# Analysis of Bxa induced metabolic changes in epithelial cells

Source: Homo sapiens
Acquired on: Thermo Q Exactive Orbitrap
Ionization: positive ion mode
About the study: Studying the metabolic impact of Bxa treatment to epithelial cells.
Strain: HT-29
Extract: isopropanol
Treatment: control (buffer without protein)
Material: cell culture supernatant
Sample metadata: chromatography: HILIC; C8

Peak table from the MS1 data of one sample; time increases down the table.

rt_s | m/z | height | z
475 | 357.088 | 7.0e4 | 1
475 | 386.089 | 5.0e4 | -
475 | 635.031 | 4.5e4 | 1
475 | 730.087 | 4.2e4 | 1
475 | 671.070 | 4.0e4 | -
475 | 402.063 | 3.7e4 | -
475 | 520.280 | 3.2e4 | 1
475 | 565.106 | 3.1e4 | -
475 | 591.989 | 2.8e4 | -
475 | 373.062 | 2.8e4 | -
475 | 497.119 | 2.5e4 | -
475 | 581.080 | 2.1e4 | -
475 | 610.086 | 2.0e4 | -
475 | 270.997 | 2.0e4 | -
476 | 467.108 | 1.6e5 | 1
476 | 646.125 | 1.6e5 | -
476 | 535.096 | 1.5e5 | 1
476 | 578.138 | 9.4e4 | 1
476 | 276.997 | 9.3e4 | 1
476 | 551.070 | 9.0e4 | 1
476 | 619.057 | 8.3e4 | 1
476 | 508.027 | 7.2e4 | -
476 | 689.167 | 7.0e4 | 1
476 | 483.082 | 6.8e4 | -
476 | 396.998 | 5.4e4 | -
476 | 594.112 | 5.1e4 | 1
476 | 757.155 | 4.6e4 | 1
476 | 275.059 | 4.6e4 | -
476 | 705.141 | 4.6e4 | 1
476 | 567.044 | 4.4e4 | 1
476 | 678.073 | 4.3e4 | 1
476 | 504.307 | 4.0e4 | 1
476 | 773.129 | 3.4e4 | -
476 | 499.056 | 1.9e4 | -
476 | 379.070 | 2.2e4 | -
476 | 424.066 | 1.9e5 | 1
476 | 454.077 | 3.5e4 | -
476 | 228.196 | 3.4e4 | -
477 | 492.053 | 1.1e5 | 1
477 | 603.083 | 1.1e5 | 1
477 | 381.024 | 9.6e4 | 1
477 | 202.006 | 7.9e4 | -
477 | 449.011 | 6.7e4 | -
477 | 84.911 | 4.7e4 | -
477 | 647.129 | 2.3e4 | -
477 | 516.999 | 2.2e4 | -
477 | 714.113 | 5.1e4 | 1
477 | 676.136 | 3.2e4 | 1
477 | 628.028 | 2.3e4 | -
477 | 560.041 | 6.4e4 | -
477 | 782.100 | 2.5e4 | -
477 | 688.106 | 2.0e4 | -
478 | 482.361 | 1.4e5 | 1
478 | 218.139 | 2.7e4 | -
478 | 247.140 | 1.7e5 | 1
478 | 504.343 | 7.5e4 | 1
478 | 343.047 | 5.4e4 | -
478 | 520.317 | 3.9e4 | 1
479 | 572.330 | 2.5e4 | -
479 | 399.251 | 2.4e4 | -
479 | 317.325 | 2.0e4 | -
479 | 421.943 | 2.0e4 | -
479 | 468.309 | 1.0e5 | 1
479 | 242.926 | 8.5e4 | -
479 | 490.291 | 8.1e4 | 1
479 | 158.092 | 5.8e4 | -
479 | 171.149 | 4.8e4 | -
479 | 558.278 | 3.0e4 | 1
479 | 250.178 | 2.3e4 | -
480 | 226.952 | 1.0e5 | -
480 | 172.094 | 4.8e4 | -
480 | 353.117 | 4.2e4 | -
480 | 391.285 | 2.5e4 | -
480 | 163.133 | 1.1e5 | -
480 | 506.265 | 6.9e4 | 1
480 | 266.152 | 3.1e4 | -
480 | 258.900 | 3.0e4 | -
480 | 330.301 | 2.7e4 | -
480 | 192.003 | 1.9e4 | -
480 | 171.084 | 1.5e5 | 1
480 | 118.065 | 3.3e4 | -
481 | 106.086 | 7.9e4 | -
481 | 301.052 | 3.9e4 | -
481 | 128.071 | 3.4e4 | -
481 | 158.027 | 8.5e4 | -
481 | 254.136 | 5.0e4 | -
481 | 176.029 | 4.8e4 | -
481 | 342.063 | 3.7e4 | -
481 | 146.980 | 3.3e4 | -
481 | 270.110 | 2.6e4 | -
481 | 330.968 | 2.2e4 | -
481 | 215.093 | 1.2e5 | -
481 | 131.118 | 8.3e4 | 1
481 | 314.994 | 7.6e4 | -
481 | 144.982 | 7.2e4 | -
481 | 114.091 | 4.7e4 | -
481 | 287.926 | 2.2e4 | -
482 | 299.020 | 1.1e5 | 1
482 | 372.073 | 1.9e4 | -
482 | 344.021 | 6.1e4 | -
482 | 396.034 | 3.4e4 | -
482 | 247.007 | 3.0e4 | -
482 | 493.049 | 2.7e4 | -
482 | 590.063 | 2.6e4 | -
482 | 316.953 | 6.9e4 | -
482 | 329.031 | 6.4e4 | -
482 | 345.005 | 4.1e4 | -
482 | 426.045 | 2.9e4 | -
482 | 522.075 | 2.4e4 | -
482 | 277.017 | 1.9e4 | -
483 | 328.047 | 1.6e5 | 1
483 | 255.978 | 1.4e5 | -
483 | 135.977 | 1.4e5 | -
483 | 232.991 | 1.2e5 | -
483 | 133.061 | 1.0e5 | -
483 | 192.999 | 8.5e4 | -
483 | 151.951 | 8.1e4 | -
483 | 231.033 | 5.6e4 | -
483 | 345.979 | 5.0e4 | -
483 | 425.061 | 4.6e4 | -
483 | 374.032 | 4.5e4 | -
483 | 261.044 | 3.9e4 | -
483 | 455.072 | 3.4e4 | -
483 | 248.965 | 2.9e4 | -
483 | 155.043 | 2.5e4 | -
483 | 524.034 | 2.4e4 | -
483 | 523.059 | 2.3e4 | -
483 | 562.994 | 2.2e4 | -
483 | 619.089 | 1.9e4 | -
483 | 217.017 | 1.6e5 | -
483 | 411.045 | 1.5e5 | 1
483 | 371.053 | 1.4e5 | -
483 | 358.058 | 1.0e5 | 1
483 | 382.019 | 9.4e4 | 1
483 | 177.025 | 9.2e4 | -
483 | 479.033 | 7.8e4 | 1
483 | 576.047 | 7.4e4 | 1
483 | 189.069 | 7.1e4 | -
483 | 508.060 | 7.0e4 | -
483 | 387.027 | 5.7e4 | 1
483 | 342.026 | 5.4e4 | -
483 | 397.993 | 4.9e4 | -
483 | 605.073 | 4.7e4 | -
483 | 358.000 | 4.6e4 | -
483 | 427.019 | 4.3e4 | -
483 | 439.040 | 4.1e4 | -
483 | 547.020 | 3.8e4 | -
483 | 274.039 | 3.8e4 | -
483 | 592.021 | 3.7e4 | -
483 | 468.067 | 3.7e4 | 1
483 | 495.007 | 3.4e4 | -
483 | 208.973 | 3.3e4 | -
483 | 450.006 | 3.2e4 | -
483 | 290.013 | 2.8e4 | -
483 | 536.054 | 2.8e4 | -
483 | 633.068 | 2.8e4 | -
483 | 552.086 | 2.4e4 | -
483 | 344.042 | 2.3e4 | -
483 | 673.061 | 2.3e4 | -
483 | 565.081 | 2.2e4 | 1
483 | 465.980 | 2.2e4 | -
483 | 620.073 | 2.2e4 | -
483 | 455.014 | 2.0e4 | -
483 | 621.047 | 1.9e4 | -
483 | 76.039 | 7.6e4 | -
483 | 271.952 | 7.4e4 | -
483 | 175.119 | 3.3e4 | -
483 | 134.118 | 2.6e4 | -
483 | 482.121 | 2.4e4 | -
483 | 266.111 | 2.0e4 | -
483 | 420.980 | 1.9e4 | -
484 | 244.129 | 4.5e4 | -
484 | 197.173 | 2.6e4 | -
484 | 352.992 | 2.5e4 | -
484 | 202.069 | 2.0e4 | -
484 | 158.118 | 2.6e4 | -
484 | 125.986 | 2.2e4 | -
484 | 482.083 | 4.3e4 | -
484 | 569.433 | 3.5e4 | -
484 | 647.084 | 2.5e4 | -
484 | 579.097 | 2.2e4 | -
485 | 385.069 | 1.7e5 | 1
485 | 316.321 | 1.0e5 | -
485 | 401.042 | 7.0e4 | 1
485 | 453.056 | 4.2e4 | -
485 | 180.087 | 3.7e4 | -
485 | 550.070 | 2.9e4 | -
485 | 228.069 | 2.3e4 | -
485 | 100.076 | 1.9e4 | -
485 | 196.170 | 2.0e5 | -
485 | 222.108 | 7.1e4 | 1
485 | 372.016 | 6.2e4 | -
485 | 123.080 | 4.1e4 | -
485 | 304.028 | 3.8e4 | -
485 | 442.090 | 2.9e4 | -
485 | 356.042 | 1.1e5 | 1
485 | 288.054 | 7.9e4 | -
485 | 399.084 | 6.4e4 | -
485 | 524.093 | 4.9e4 | -
485 | 429.095 | 3.3e4 | -
